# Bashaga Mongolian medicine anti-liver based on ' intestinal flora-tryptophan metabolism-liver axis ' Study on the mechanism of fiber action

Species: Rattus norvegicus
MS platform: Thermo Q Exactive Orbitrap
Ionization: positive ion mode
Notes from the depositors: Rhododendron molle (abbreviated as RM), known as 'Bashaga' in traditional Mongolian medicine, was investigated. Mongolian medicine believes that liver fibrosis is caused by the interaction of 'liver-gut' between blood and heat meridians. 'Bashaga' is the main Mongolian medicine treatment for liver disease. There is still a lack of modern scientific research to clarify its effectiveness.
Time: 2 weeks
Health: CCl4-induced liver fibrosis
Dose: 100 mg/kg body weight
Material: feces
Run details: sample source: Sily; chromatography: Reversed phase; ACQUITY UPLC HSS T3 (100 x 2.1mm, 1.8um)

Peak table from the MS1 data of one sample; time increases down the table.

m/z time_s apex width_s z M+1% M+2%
737.501 673 1.6e5 20 - - -
484.352 675 2.4e6 9 1 48 11
457.823 675 2.3e6 6 2 45 -
461.362 675 2.0e6 6 - - -
892.656 675 1.4e6 9 - - -
443.352 675 1.4e6 11 - - -
446.832 675 7.1e5 11 - - -
681.453 675 6.4e5 13 - - -
163.148 675 4.6e5 6 - - -
637.427 675 4.6e5 11 - - -
135.117 675 4.5e5 9 - - -
430.376 675 4.2e5 17 - - -
483.345 675 3.3e5 17 - - -
279.159 675 2.5e5 15 - - -
527.355 678 1.2e6 9 - - -
445.367 678 8.9e5 19 - - -
331.263 678 8.5e5 11 - - -
575.466 678 8.2e5 26 - - -
414.304 678 5.1e5 9 - - -
570.421 678 2.3e5 11 - - -
186.222 678 1.9e5 11 - - -
632.473 680 1.8e6 13 - - -
570.545 680 1.7e6 26 1 37 -
421.310 680 1.7e6 9 - - -
282.279 680 1.4e6 9 - - -
435.810 680 1.4e6 9 2 80 -
439.320 680 1.0e6 9 - - -
588.447 680 1.0e6 21 1 38 -
425.378 680 9.5e5 7 - - -
165.091 680 8.9e5 11 - - -
130.154 680 7.7e5 26 - - -
544.421 680 7.4e5 19 1 35 -
438.287 680 6.2e5 13 - - -
443.388 680 5.9e5 7 - - -
549.376 680 4.7e5 17 - - -
593.401 680 3.5e5 9 - - -
500.395 680 3.2e5 7 - - -
397.346 680 2.8e5 13 - - -
409.382 680 2.1e5 11 - - -
200.161 680 1.8e5 28 - - -
562.386 682 1.6e6 9 - - -
587.380 682 8.4e5 9 - - -
415.357 682 7.9e5 7 - - -
357.278 682 4.1e5 11 - - -
363.183 682 3.1e5 9 - - -
765.528 686 7.7e5 9 - - -
203.971 686 2.4e5 15 - - -
326.378 686 2.2e5 30 - - -
200.217 686 2.2e5 30 - - -
273.257 688 2.4e6 9 - - -
498.826 688 2.3e6 9 2 54 -
299.258 688 1.8e6 9 - - -
200.228 688 1.7e6 86 - - -
677.478 688 1.3e6 6 - - -
721.503 688 1.3e6 11 - - -
401.341 688 1.2e6 9 1 37 -
663.447 688 1.1e6 6 2 116 -
523.316 688 1.1e6 9 - - -
130.154 688 9.0e5 17 - - -
457.365 688 8.7e5 6 - - -
281.247 688 7.8e5 9 - - -
592.527 688 7.8e5 24 1 45 -
296.295 688 7.4e5 9 - - -
666.426 688 6.5e5 6 - - -
330.300 688 6.2e5 9 - - -
383.331 688 5.6e5 19 - - -
263.237 688 5.6e5 6 - - -
447.383 688 5.1e5 11 - - -
149.133 688 4.8e5 36 - - -
685.961 688 4.3e5 13 - - -
441.333 688 3.1e5 37 - - -
383.367 688 2.8e5 9 - - -
547.272 688 2.8e5 24 - - -
497.323 688 2.6e5 19 - - -
270.300 688 2.6e5 19 - - -
475.341 688 2.2e5 13 - - -
443.807 688 2.1e5 30 - - -
930.635 691 2.2e6 6 1 66 -
370.331 691 2.0e6 11 - - -
496.348 691 1.6e6 9 2 64 -
643.911 691 1.6e6 9 2 87 -
369.351 691 1.5e6 17 - - -
935.590 691 1.5e6 6 - - -
633.453 691 1.4e6 9 - - -
974.662 691 1.3e6 9 1 49 -
382.331 691 1.3e6 9 - - -
395.367 691 7.8e5 17 1 39 -
435.383 691 5.3e5 13 - - -
512.379 691 2.6e5 13 - - -
158.154 691 1.7e5 9 - - -
481.365 693 1.7e6 26 - - -
886.609 693 1.7e6 6 - - -
441.373 693 1.3e6 17 1 31 -
423.362 693 9.6e5 19 - - -
589.428 693 9.3e5 9 1 30 -
542.389 693 7.6e5 9 - - -
476.410 693 5.9e5 11 - - -
483.308 695 1.9e6 15 - - -
847.538 695 1.4e6 6 - - -
307.263 695 1.1e6 15 - - -
602.363 695 9.4e5 9 2 77 -
545.402 695 8.1e5 13 - - -
427.319 695 4.1e5 13 - - -
567.382 695 3.0e5 9 - - -
471.299 695 2.5e5 26 - - -
125.090 695 1.8e5 13 - - -
496.421 697 2.2e6 8 1 26 -
558.337 697 2.2e6 6 2 61 -
445.331 697 2.2e6 8 - - -
798.556 697 2.0e6 8 - - -
580.350 697 1.8e6 8 2 51 -
431.352 697 1.7e6 21 1 36 -
803.511 697 1.6e6 8 - - -
754.530 697 1.6e6 6 - - -
501.375 697 1.4e6 8 - - -
371.101 697 1.3e6 8 - - -
759.485 697 1.2e6 8 - - -
500.841 697 1.2e6 8 - - -
429.336 697 9.4e5 15 - - -
522.855 697 9.0e5 8 2 61 -
544.868 697 8.5e5 11 - - -
110.522 697 6.9e5 13 - - -
485.324 697 5.2e5 8 - - -
367.336 697 4.9e5 17 - - -
461.325 697 4.6e5 13 - - -
661.406 697 4.6e5 17 - - -
527.359 697 4.6e5 13 - - -
643.452 697 3.5e5 13 - - -
733.548 697 2.6e5 73 - - -
426.233 697 2.2e5 17 - - -
447.256 697 2.1e5 11 - - -
452.394 699 1.3e6 8 - - -
229.195 699 1.1e6 8 - - -
369.297 699 9.6e5 8 - - -
413.323 699 8.8e5 11 - - -
219.174 699 8.7e5 11 - - -
231.211 699 8.2e5 8 - - -
710.504 699 7.7e5 8 - - -
391.341 699 7.4e5 6 - - -
347.315 699 6.7e5 6 - - -
645.471 699 6.3e5 17 - - -
671.433 699 5.2e5 8 - - -
408.368 699 5.2e5 8 - - -
297.257 699 3.7e5 8 - - -
457.330 699 3.7e5 13 - - -
503.319 699 3.2e5 15 - - -
417.336 699 3.2e5 15 - - -
631.358 699 3.0e5 26 - - -
513.338 699 2.3e5 13 - - -
228.007 699 2.3e5 28 - - -
640.549 699 2.2e5 43 - - -
479.237 699 2.1e5 47 - - -
777.574 699 2.0e5 13 - - -
203.179 701 1.7e6 8 - - -
613.443 701 1.6e6 28 1 48 -
193.159 701 1.6e6 8 - - -
177.164 701 1.5e6 11 - - -
514.813 701 1.0e6 6 - - -
175.148 701 1.0e6 8 - - -
315.268 701 1.0e6 8 - - -
191.179 701 1.0e6 15 - - -
233.190 701 9.6e5 8 - - -
215.179 701 8.6e5 8 - - -
257.226 701 7.0e5 8 - - -
133.101 701 6.7e5 15 - - -
205.195 701 6.2e5 11 - - -
109.102 701 5.7e5 11 - - -
201.164 701 5.7e5 8 - - -
245.226 701 5.7e5 6 - - -
163.148 701 5.6e5 15 - - -
147.117 701 4.5e5 8 - - -
400.379 701 4.5e5 23 - - -
161.132 701 4.3e5 8 - - -
135.117 701 3.3e5 11 - - -
243.211 701 3.2e5 21 - - -
271.242 701 2.7e5 11 - - -
123.117 701 2.4e5 17 - - -
228.196 701 2.2e5 15 - - -
430.331 703 1.5e6 9 1 32 -
165.091 703 1.1e6 11 - - -
577.410 703 9.4e5 9 - - -
489.820 703 6.9e5 9 - - -
201.235 703 6.6e5 67 - - -
371.240 703 6.1e5 15 - - -
395.220 703 5.8e5 9 - - -
415.356 703 5.7e5 19 - - -
393.315 703 4.2e5 11 - - -
399.212 703 3.8e5 28 - - -
703.454 703 3.1e5 9 - - -
698.498 703 3.0e5 13 - - -
555.398 705 1.9e6 9 2 55 -
802.588 705 1.7e6 7 1 44 -
557.876 705 8.8e5 7 2 57 -
497.360 705 2.5e5 26 - - -
830.029 705 1.9e5 9 - - -
758.561 708 2.3e6 7 - - -
535.862 708 1.8e6 7 2 60 -
399.398 708 8.8e5 28 - - -
647.484 708 6.8e5 7 - - -
498.327 708 2.3e5 39 - - -
